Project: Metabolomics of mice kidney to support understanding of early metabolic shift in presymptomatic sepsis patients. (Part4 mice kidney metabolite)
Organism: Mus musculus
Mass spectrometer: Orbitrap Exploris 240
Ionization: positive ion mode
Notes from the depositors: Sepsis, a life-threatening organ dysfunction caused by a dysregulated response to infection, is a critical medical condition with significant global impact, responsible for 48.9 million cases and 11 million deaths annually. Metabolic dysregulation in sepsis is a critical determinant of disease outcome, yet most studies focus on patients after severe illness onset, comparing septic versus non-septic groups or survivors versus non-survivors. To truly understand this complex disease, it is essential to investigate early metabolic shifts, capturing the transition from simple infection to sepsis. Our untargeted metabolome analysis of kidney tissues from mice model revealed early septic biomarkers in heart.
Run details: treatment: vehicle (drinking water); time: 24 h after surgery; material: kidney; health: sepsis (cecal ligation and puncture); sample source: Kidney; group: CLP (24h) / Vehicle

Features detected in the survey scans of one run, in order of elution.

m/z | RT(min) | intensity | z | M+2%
440.268 | 9.16 | 2.4e6 | 1 | -
675.606 | 9.16 | 1.1e6 | - | -
423.241 | 9.16 | 5.3e5 | - | -
889.725 | 9.16 | 3.9e5 | - | -
467.205 | 9.16 | 3.5e5 | - | -
336.311 | 9.17 | 1.9e6 | 1 | -
443.205 | 9.17 | 1.8e6 | 1 | -
421.223 | 9.17 | 1.1e6 | - | -
416.268 | 9.17 | 8.2e5 | - | -
319.284 | 9.17 | 7.3e5 | - | -
459.179 | 9.17 | 7.2e5 | - | -
675.843 | 9.17 | 5.0e5 | - | -
837.506 | 9.17 | 3.6e5 | - | -
747.035 | 9.17 | 3.6e5 | - | -
712.132 | 9.17 | 3.5e5 | - | -
887.794 | 9.17 | 3.4e5 | - | -
792.256 | 9.17 | 3.2e5 | - | -
247.227 | 9.18 | 8.0e5 | - | -
747.879 | 9.18 | 5.5e5 | - | -
750.611 | 9.18 | 4.2e5 | - | -
834.568 | 9.19 | 8.5e5 | - | -
675.701 | 9.19 | 7.3e5 | - | -
676.556 | 9.19 | 6.3e5 | - | -
790.757 | 9.19 | 6.1e5 | - | -
752.138 | 9.19 | 5.5e5 | - | -
789.038 | 9.19 | 5.3e5 | 3 | -
787.039 | 9.19 | 4.0e5 | - | -
787.259 | 9.19 | 3.8e5 | - | -
836.565 | 9.19 | 3.6e5 | - | -
353.266 | 9.19 | 3.4e5 | - | -
792.309 | 9.19 | 3.2e5 | - | -
746.404 | 9.20 | 2.1e6 | - | -
746.774 | 9.20 | 1.7e6 | 1 | -
788.317 | 9.20 | 1.0e6 | - | -
945.243 | 9.20 | 9.3e5 | - | -
746.299 | 9.20 | 8.0e5 | - | -
837.388 | 9.20 | 6.2e5 | - | -
352.306 | 9.20 | 5.4e5 | - | -
710.686 | 9.20 | 4.7e5 | - | -
748.982 | 9.20 | 4.6e5 | - | -
